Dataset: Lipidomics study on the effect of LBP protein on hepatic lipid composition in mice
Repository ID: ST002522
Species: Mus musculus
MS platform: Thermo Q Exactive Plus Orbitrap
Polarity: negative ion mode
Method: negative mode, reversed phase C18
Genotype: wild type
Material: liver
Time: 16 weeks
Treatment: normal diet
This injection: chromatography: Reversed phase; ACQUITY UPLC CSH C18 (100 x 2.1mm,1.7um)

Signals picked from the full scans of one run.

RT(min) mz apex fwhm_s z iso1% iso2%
14.36 461.8788 3.9e4 19 - - -
14.36 596.8352 3.8e4 11 - - -
14.38 512.8751 9.9e4 179 2 52 -
14.38 714.8394 9.5e4 104 - - -
14.38 332.9196 8.9e4 104 - - -
14.38 672.7915 4.6e4 61 - - -
14.38 223.0957 4.5e4 30 - - -
14.38 266.0191 3.6e4 12 - - -
14.41 676.7944 4.6e4 16 - - -
14.41 608.8051 3.8e4 10 - - -
14.41 303.1427 3.7e4 11 - - -
14.43 710.6268 8.5e4 7 - - -
14.43 636.8236 8.0e4 109 - - -
14.43 472.3329 6.1e4 85 - - -
14.43 589.8980 6.1e4 30 - - -
14.43 614.8261 4.9e4 61 - - -
14.45 792.5326 1.9e5 7 1 45 -
14.45 429.8740 3.7e4 25 - - -
14.47 700.4768 3.9e4 8 - - -
14.49 827.3856 7.2e4 79 - - -
14.49 262.1356 3.7e4 7 - - -
14.52 250.9795 4.4e4 70 - - -
14.52 256.8610 4.2e4 93 - - -
14.54 650.7928 4.9e4 45 - - -
14.54 209.1164 4.5e4 15 - - -
14.54 492.8954 3.9e4 21 - - -
14.54 249.1477 3.7e4 29 - - -
14.54 201.9391 3.7e4 26 - - -
14.56 594.8476 4.6e4 10 - - -
14.56 428.9588 4.2e4 89 - - -
14.56 374.8306 3.9e4 7 - - -
14.56 249.8059 3.9e4 10 - - -
14.56 735.4506 3.6e4 11 - - -
14.59 476.7944 4.5e4 17 - - -
14.59 1094.2946 3.9e4 12 - - -
14.61 386.8566 8.5e4 131 - - -
14.61 214.9924 5.1e4 34 - - -
14.61 522.8308 4.4e4 51 - - -
14.61 540.9009 4.3e4 10 - - -
14.63 537.8970 6.8e4 105 - - -
